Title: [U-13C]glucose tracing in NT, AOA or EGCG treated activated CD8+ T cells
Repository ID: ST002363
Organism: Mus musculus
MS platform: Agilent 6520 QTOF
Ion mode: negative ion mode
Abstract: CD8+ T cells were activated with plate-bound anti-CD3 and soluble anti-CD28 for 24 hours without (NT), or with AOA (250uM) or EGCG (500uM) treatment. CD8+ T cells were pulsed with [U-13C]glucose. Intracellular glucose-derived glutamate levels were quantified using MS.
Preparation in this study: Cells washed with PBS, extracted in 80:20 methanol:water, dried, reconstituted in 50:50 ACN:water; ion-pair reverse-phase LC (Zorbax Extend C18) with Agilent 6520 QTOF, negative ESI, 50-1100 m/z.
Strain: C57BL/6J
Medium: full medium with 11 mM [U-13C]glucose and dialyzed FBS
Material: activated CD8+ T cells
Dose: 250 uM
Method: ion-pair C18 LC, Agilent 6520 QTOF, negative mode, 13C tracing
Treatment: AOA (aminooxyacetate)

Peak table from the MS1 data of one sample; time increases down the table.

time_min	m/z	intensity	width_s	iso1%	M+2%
0.32	421.007	1.6e3	11	-	-
0.32	252.995	1.5e3	6	-	-
0.32	230.995	1.4e3	4	-	-
0.32	251.002	1.6e3	3	-	-
0.32	377.001	1.4e3	8	-	-
0.32	191.007	1.2e3	3	-	-
0.33	228.999	1.5e3	6	-	-
0.33	212.993	1.4e3	3	-	-
0.33	241.004	2.4e3	3	-	-
0.33	323.005	2.2e3	27	-	-
0.33	318.999	2.0e3	19	-	-
0.33	431.006	1.3e3	6	-	-
0.33	351.001	1.6e3	34	-	-
0.33	408.997	1.3e3	1	-	-
0.33	249.976	1.3e3	12	-	-
0.33	313.000	1.3e3	6	-	-
0.34	343.002	2.2e3	12	-	-
0.34	286.998	1.3e3	2	-	-
0.35	399.006	1.4e3	10	-	-
0.35	289.002	1.4e3	8	-	-
0.35	405.007	1.7e3	15	-	-
0.35	325.002	1.7e3	13	-	-
0.35	224.996	1.4e3	3	-	-
0.35	333.005	1.6e3	7	-	-
0.36	228.997	1.4e3	8	-	-
0.36	159.003	1.2e3	3	-	-
0.36	409.001	1.2e3	10	-	-
0.36	395.004	1.4e3	7	-	-
0.36	311.002	1.3e3	5	-	-
0.37	162.990	2.0e3	34	-	-
0.37	276.996	2.4e3	48	-	-
0.37	379.001	1.3e3	1	-	-
0.37	313.003	1.2e3	2	-	-
0.38	274.996	1.4e3	5	-	-
0.38	357.001	1.9e3	42	-	-
0.38	246.999	1.9e3	4	-	-
0.38	256.993	1.6e3	2	-	-
0.38	401.005	1.3e3	4	-	-
0.39	273.013	1.5e3	2	-	-
0.39	337.008	1.5e3	22	-	-
0.39	383.004	1.5e3	3	-	-
0.39	353.002	1.4e3	10	-	-
0.39	289.005	1.3e3	3	-	-
0.39	411.002	1.2e3	12	-	-
0.39	333.007	1.4e3	5	-	-
0.39	212.991	1.3e3	2	-	-
0.39	380.999	1.2e3	2	-	-
0.40	355.006	2.1e3	23	-	-
0.40	344.998	1.3e3	3	-	-
0.40	192.995	1.3e3	8	-	-
0.40	397.001	1.4e3	5	-	-
0.40	168.993	1.3e3	11	-	-
0.40	285.002	1.2e3	2	-	-
0.41	328.998	1.5e3	6	-	-
0.41	385.004	1.2e3	3	-	-
0.41	262.998	1.7e3	19	-	-
0.42	278.996	1.7e3	3	-	-
0.42	225.000	1.4e3	6	-	-
0.42	387.008	1.4e3	6	-	-
0.42	397.003	1.4e3	10	-	-
0.43	469.007	1.3e3	11	-	-
0.43	238.995	1.3e3	10	-	-
0.43	218.992	1.9e3	6	-	-
0.43	287.001	1.4e3	7	-	-
0.43	206.999	1.3e3	4	-	-
0.44	212.994	1.2e3	2	-	-
0.44	289.006	1.3e3	5	-	-
0.44	283.005	1.3e3	8	-	-
0.44	415.007	1.2e3	15	-	-
0.44	268.993	2.0e3	2	-	-
0.44	393.001	1.8e3	34	-	-
0.44	345.001	1.5e3	5	-	-
0.45	264.994	2.2e3	1	-	-
0.45	317.004	1.6e3	6	-	-
0.45	252.995	1.5e3	4	-	-
0.45	401.004	1.4e3	9	-	-
0.46	224.997	1.5e3	2	-	-
0.46	369.001	1.4e3	3	-	-
0.46	417.006	1.4e3	3	-	-
0.46	449.007	1.3e3	9	-	-
0.46	303.000	1.3e3	5	-	-
0.46	313.002	1.3e3	2	-	-
0.46	411.002	1.2e3	9	-	-
0.47	212.991	1.2e3	4	-	-
0.47	385.002	1.3e3	3	-	-
0.48	266.999	1.3e3	14	-	-
0.48	315.004	1.2e3	4	-	-
0.48	363.006	1.2e3	4	-	-
0.48	246.998	1.8e3	20	-	-
0.48	439.007	1.4e3	18	-	-
0.49	244.992	2.8e3	16	-	-
0.49	223.009	1.4e3	12	-	-
0.49	413.004	1.4e3	35	-	-
0.49	271.006	1.3e3	4	-	-
0.50	241.005	2.4e3	13	-	-
0.50	308.998	2.2e3	10	20	-
0.50	228.995	1.4e3	14	-	-
0.50	335.000	1.4e3	9	-	-
0.50	403.006	1.3e3	14	-	-
0.50	378.996	1.6e3	11	-	-
0.50	330.996	1.5e3	13	-	-
0.50	407.001	1.4e3	3	-	-
0.50	299.003	1.4e3	7	-	-
0.50	294.994	1.7e3	8	-	-
0.50	274.996	1.3e3	5	-	-
0.50	451.008	1.2e3	10	-	-
0.50	168.990	1.2e3	5	-	-
0.51	453.006	1.6e3	17	-	-
0.51	256.996	1.5e3	9	-	-
0.51	391.002	1.4e3	4	-	-
0.51	385.002	1.3e3	2	-	-
0.51	186.998	1.2e3	6	-	-
0.51	317.004	1.6e3	7	-	-
0.51	273.011	1.5e3	14	-	-
0.51	127.002	1.3e3	11	-	-
0.51	263.000	1.3e3	2	-	-
0.52	369.004	1.6e3	3	-	-
0.52	387.006	1.5e3	7	-	-
0.52	433.008	1.4e3	5	-	-
0.52	287.004	1.4e3	7	-	-
0.52	417.007	1.3e3	8	-	-
0.52	349.001	1.3e3	26	-	-
0.52	340.999	2.1e3	3	-	-
0.52	377.002	1.5e3	13	-	-
0.52	228.997	1.2e3	3	-	-
0.52	305.008	1.5e3	11	-	-
0.52	191.003	1.4e3	10	-	-
0.52	285.000	1.3e3	20	-	-
0.53	247.002	1.6e3	2	-	-
0.54	250.999	1.5e3	7	-	-
0.54	366.999	1.4e3	2	-	-
0.54	363.001	1.3e3	2	-	-
0.54	292.998	1.2e3	13	-	-
0.54	381.001	1.4e3	22	-	-
0.54	283.004	1.3e3	19	-	-
0.54	333.003	1.7e3	18	-	-
0.54	369.000	1.3e3	7	-	-
0.54	212.995	1.3e3	19	-	-
0.54	271.003	1.3e3	4	-	-
0.55	280.997	1.6e3	13	-	-
0.55	409.002	1.3e3	9	-	-
0.55	234.994	1.5e3	19	-	-
0.56	114.994	2.0e3	4	-	-
0.56	303.003	1.5e3	16	-	-
0.56	225.000	1.3e3	6	-	-
0.56	192.995	1.2e3	4	-	-
0.57	363.007	1.2e3	2	-	-
0.58	264.991	2.3e3	15	-	-
0.58	339.002	1.8e3	24	-	-
0.58	230.997	1.7e3	6	-	-
0.58	471.007	1.4e3	22	-	-
0.58	168.993	1.3e3	13	-	-
0.58	401.006	1.2e3	4	-	-
0.58	407.000	1.3e3	3	-	-
0.58	376.998	1.3e3	2	-	-
0.58	223.006	1.2e3	4	-	-
0.58	421.009	1.2e3	5	-	-
0.59	252.997	1.7e3	6	-	-
0.60	361.000	1.6e3	3	-	-
0.60	262.996	1.3e3	4	-	-
0.60	274.993	1.3e3	6	-	-
0.60	268.995	1.8e3	9	-	-
0.61	344.997	1.5e3	11	-	-
0.61	410.998	1.3e3	6	-	-
0.61	367.001	1.4e3	8	-	-
0.61	118.992	1.9e3	66	-	-
0.61	455.005	1.3e3	4	-	-
0.62	317.006	1.4e3	1	-	-
0.62	294.998	1.3e3	4	-	-
0.63	255.013	1.2e3	5	-	-
0.63	224.996	1.2e3	2	-	-
0.63	419.010	1.5e3	20	-	-
0.64	335.001	1.3e3	12	-	-
0.64	407.005	1.4e3	13	-	-
0.64	318.998	1.4e3	1	-	-
0.65	384.996	1.4e3	5	-	-
0.65	394.996	1.3e3	2	-	-
0.65	127.003	1.2e3	31	-	-
0.65	250.996	1.5e3	3	-	-
0.66	249.974	1.4e3	12	-	-
0.66	453.006	1.2e3	7	-	-
0.66	406.999	1.2e3	4	-	-
0.67	417.009	1.5e3	8	-	-
0.67	317.003	1.7e3	7	-	-
0.67	405.006	1.4e3	11	-	-
0.68	262.999	1.3e3	13	-	-
0.68	435.006	1.4e3	15	-	-
0.68	439.013	1.3e3	1	-	-
0.68	267.005	1.2e3	3	-	-
0.69	305.006	1.7e3	33	-	-
0.69	369.005	1.4e3	4	-	-
0.69	238.995	1.3e3	3	-	-
0.70	325.001	1.8e3	13	-	-
0.70	280.998	1.5e3	2	-	-
0.70	294.993	1.3e3	2	-	-
0.71	114.991	2.5e3	17	-	-
0.71	306.998	1.5e3	1	-	-
0.72	401.010	1.4e3	4	-	-
0.72	411.001	1.3e3	16	-	-
0.72	186.917	1.3e3	32	-	-
0.72	421.007	1.3e3	9	-	-
0.72	377.001	1.2e3	6	-	-
0.72	409.000	1.2e3	3	-	-
0.72	327.000	1.6e3	10	-	-
0.72	159.005	1.2e3	7	-	-
0.73	226.990	4.4e3	43	-	-
0.73	345.002	1.4e3	4	-	-
0.73	241.003	2.0e3	3	-	-
0.74	218.991	2.0e3	19	-	-
0.74	228.998	1.3e3	4	-	-
0.74	369.003	1.4e3	11	-	-
0.74	353.004	1.2e3	3	-	-
0.74	321.007	1.6e3	6	-	-
0.74	401.005	1.6e3	9	-	-
0.74	337.006	1.5e3	17	-	-
0.74	425.002	1.2e3	19	-	-
0.75	268.997	1.5e3	2	-	-
0.75	287.003	1.3e3	10	-	-
0.75	249.975	1.2e3	10	-	-
0.75	192.995	1.2e3	13	-	-
0.75	355.006	2.0e3	13	-	-
0.75	389.003	1.5e3	30	-	-
0.75	413.005	1.3e3	11	-	-
0.76	318.998	1.7e3	11	-	-
0.76	234.992	1.4e3	2	-	-
0.76	367.004	1.3e3	9	-	-
0.76	228.995	1.3e3	2	-	-
0.76	294.998	1.4e3	5	-	-
0.76	317.000	1.2e3	2	-	-
0.76	264.992	2.0e3	2	-	-
0.77	333.003	1.4e3	11	-	-
0.77	395.005	1.3e3	5	-	-
0.77	397.003	1.3e3	15	-	-
0.77	451.010	1.2e3	12	-	-
0.77	435.005	1.2e3	3	-	-
0.78	218.989	1.9e3	2	-	-
0.78	363.003	1.5e3	13	-	-
0.79	417.008	1.5e3	15	-	-
0.79	286.997	1.4e3	1	-	-
0.79	236.997	1.4e3	5	-	-
0.80	353.001	1.4e3	11	-	-
0.80	323.007	1.7e3	3	-	-
0.80	439.007	1.4e3	9	-	-
0.80	405.007	1.4e3	2	-	-
0.80	330.994	1.3e3	1	-	-
0.81	294.995	1.6e3	3	-	-
0.81	339.001	1.9e3	5	-	-
0.81	317.000	1.5e3	7	-	-
0.81	455.006	1.5e3	17	-	-
0.81	384.996	1.4e3	7	-	-
0.81	371.007	1.3e3	1	-	-
0.82	228.995	1.4e3	4	-	-
0.82	323.005	1.9e3	2	-	-
0.82	256.996	1.6e3	17	-	-
0.82	247.000	1.4e3	1	-	-
0.83	225.000	1.5e3	9	-	-
0.83	241.006	2.1e3	6	-	-
0.84	212.997	1.3e3	4	-	-
0.85	469.011	1.3e3	16	-	-
0.85	262.997	1.3e3	2	-	-
0.85	358.999	1.7e3	15	-	-
0.85	344.999	1.5e3	7	-	-
0.85	278.993	1.5e3	5	-	-
0.86	252.999	1.4e3	8	-	-
0.86	160.841	1.4e3	33	-	-
0.86	399.007	1.3e3	29	-	-
0.87	223.011	1.4e3	3	-	-
0.87	191.005	1.3e3	24	-	-
0.87	299.000	1.3e3	5	-	-
0.87	310.999	1.3e3	8	-	-
0.87	394.999	1.3e3	16	-	-
0.88	278.990	1.7e3	6	-	-
0.88	283.002	1.4e3	7	-	-
0.88	335.002	1.3e3	4	-	-
0.88	223.005	1.2e3	5	-	-
0.89	325.002	1.9e3	5	-	-
0.89	401.002	1.4e3	7	-	-
0.89	263.001	1.3e3	2	-	-
0.89	230.997	1.6e3	8	-	-
0.89	324.999	1.6e3	3	-	-
0.89	363.002	1.4e3	3	-	-
0.89	328.995	1.4e3	5	-	-
0.89	228.997	1.4e3	5	-	-
0.89	388.998	1.3e3	5	-	-
0.90	301.004	1.5e3	2	-	-
0.90	421.009	1.2e3	4	-	-
0.90	319.002	1.4e3	2	-	-
0.91	162.988	2.0e3	5	-	-
0.91	280.997	1.7e3	17	-	-
0.91	323.004	2.1e3	10	-	-
0.91	351.002	1.6e3	8	-	-
0.91	368.999	1.4e3	3	-	-
0.91	303.003	1.2e3	11	-	-
0.92	262.997	1.5e3	11	-	-
0.92	274.995	1.4e3	23	-	-
0.92	334.999	1.3e3	6	-	-
0.92	276.998	2.0e3	2	-	-
0.92	252.998	1.6e3	13	-	-
0.92	419.007	1.2e3	3	-	-
0.93	374.999	1.5e3	3	-	-
0.93	285.000	1.4e3	13	-	-
0.93	223.009	1.2e3	1	-	-
0.93	299.004	1.3e3	5	-	-
0.93	365.007	1.3e3	4	-	-
0.93	234.992	1.2e3	2	-	-
0.94	367.003	1.4e3	8	-	-
0.94	355.008	1.7e3	1	-	-
0.94	333.001	1.4e3	3	-	-
0.94	453.006	1.3e3	17	-	-
0.95	251.000	1.6e3	11	-	-
0.95	168.992	1.3e3	11	-	-
0.95	328.999	1.3e3	4	-	-
0.96	273.011	1.6e3	20	-	-
0.97	289.005	1.5e3	29	-	-
0.97	363.000	1.4e3	8	-	-
0.97	244.992	2.8e3	28	-	-
0.97	377.001	1.2e3	6	-	-
0.98	301.000	1.9e3	15	-	-
0.98	307.001	1.8e3	16	-	-
0.98	294.996	1.5e3	5	-	-
0.98	344.999	1.3e3	7	-	-
0.98	421.004	1.3e3	4	-	-
0.98	223.004	1.3e3	3	-	-
0.98	268.996	2.1e3	18	-	-
0.98	116.927	1.4e3	17	-	-
0.98	303.003	1.3e3	2	-	-
0.99	162.990	1.8e3	4	-	-
0.99	330.997	1.5e3	19	-	-
0.99	394.995	1.5e3	1	-	-
1.00	349.002	1.2e3	3	-	-
1.00	449.007	1.2e3	23	-	-
1.00	324.999	1.7e3	5	-	-
1.00	318.998	1.6e3	14	-	-
1.01	299.000	1.3e3	11	-	-
1.01	223.007	1.3e3	4	-	-
1.02	401.006	1.3e3	6	-	-
1.02	419.011	1.2e3	8	-	-
1.02	278.990	1.6e3	3	-	-
1.02	407.001	1.3e3	19	-	-
1.02	207.000	1.2e3	9	-	-
1.02	234.996	1.4e3	4	-	-
1.03	405.006	1.5e3	12	-	-
1.03	289.006	1.5e3	2	-	-
1.03	317.003	1.2e3	3	-	-
1.04	355.008	2.0e3	4	-	-
1.04	278.993	1.5e3	4	-	-
1.04	225.000	1.5e3	19	-	-
1.04	230.996	1.5e3	2	-	-
1.04	325.003	1.4e3	3	-	-
1.04	312.997	1.3e3	2	-	-
1.04	287.001	1.2e3	9	-	-
1.04	250.996	1.5e3	3	-	-
1.04	256.996	1.3e3	6	-	-
1.04	294.992	1.3e3	2	-	-
1.06	350.999	1.5e3	5	-	-
1.06	273.009	1.4e3	4	-	-
1.06	273.013	1.6e3	3	-	-
1.07	369.004	1.4e3	3	-	-
1.07	274.997	1.3e3	10	-	-
1.07	303.005	1.3e3	5	-	-
1.08	170.944	2.2e3	19	-	-
1.08	186.917	1.4e3	7	-	-
1.08	365.004	1.3e3	3	-	-
1.08	234.991	1.3e3	3	-	-
1.08	212.992	1.3e3	3	-	-
1.08	244.991	3.3e3	10	-	-
1.08	263.000	1.4e3	6	-	-
1.08	250.999	1.3e3	7	-	-
1.08	268.994	1.9e3	7	-	-
1.08	116.927	1.6e3	10	-	-
1.08	228.997	1.5e3	14	-	-
1.08	212.910	1.4e3	12	-	-
1.08	417.006	1.3e3	14	-	-
1.09	252.997	1.5e3	12	-	-
1.09	349.002	1.4e3	4	-	-
1.09	262.995	1.3e3	3	-	-
1.09	419.007	1.3e3	3	-	-
1.09	384.992	1.3e3	2	-	-
1.09	435.007	1.2e3	19	-	-
1.10	244.992	2.3e3	3	-	-
1.10	230.999	1.4e3	12	-	-
1.10	371.005	1.2e3	7	-	-
1.11	411.001	1.3e3	17	-	-
1.11	134.894	2.3e3	28	-	-
1.11	321.000	1.7e3	2	-	-
1.11	323.001	1.6e3	3	-	-
1.11	325.000	1.5e3	2	-	-
1.11	278.989	1.5e3	3	-	-
1.11	303.006	1.3e3	2	-	-
1.12	353.004	1.4e3	16	-	-
1.12	335.002	1.4e3	8	-	-
1.12	350.998	1.5e3	2	-	-
1.12	134.864	1.3e3	2	-	-
1.12	331.002	1.3e3	2	-	-
1.12	313.000	1.2e3	5	-	-
1.13	114.991	2.5e3	38	-	-
1.13	323.004	2.0e3	6	-	-
1.13	249.974	1.6e3	10	-	-
1.13	377.002	1.3e3	9	-	-
1.13	378.998	1.9e3	2	-	-
